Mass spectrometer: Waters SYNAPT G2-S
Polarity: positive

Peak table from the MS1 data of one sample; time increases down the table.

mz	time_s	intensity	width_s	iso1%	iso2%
125.107	689	1.9e3	235	-	-
441.107	689	9.5e2	36	-	-
425.134	689	5.9e2	39	-	-
245.136	689	4.2e2	155	-	-
313.234	689	3.3e2	36	-	-
350.258	689	3.3e2	41	-	-
705.504	689	3.2e2	20	-	-
145.105	689	3.0e2	44	-	-
277.104	689	2.7e2	98	-	-
152.082	689	2.7e2	126	-	-
199.095	689	2.5e2	44	-	-
406.176	689	2.4e2	33	-	-
281.075	689	2.3e2	23	-	-
352.101	689	2.3e2	28	-	-
389.095	692	1.7e3	28	-	-
138.103	692	1.2e3	151	-	-
640.443	692	7.4e2	16	-	-
303.106	692	5.2e2	43	-	-
147.092	692	4.7e2	244	-	-
280.096	692	3.9e2	127	-	-
161.107	692	3.3e2	220	-	-
609.264	692	3.1e2	28	-	-
606.783	692	2.8e2	44	-	-
164.143	692	2.8e2	116	-	-
391.157	692	2.4e2	44	-	-
202.134	692	2.4e2	52	-	-
427.131	692	2.2e2	24	-	-
221.074	692	1.8e2	36	-	-
790.641	692	1.5e2	31	-	-
228.234	692	1.4e2	28	-	-
174.102	697	3.7e2	36	-	-
366.137	697	3.4e2	72	-	-
832.684	697	3.2e2	84	-	-
304.299	697	2.8e2	23	-	-
493.120	697	2.7e2	23	-	-
457.078	697	2.6e2	41	-	-
192.125	697	2.2e2	35	-	-
130.065	700	5.0e2	239	-	-
485.302	700	3.9e2	20	-	-
509.094	700	3.7e2	64	-	-
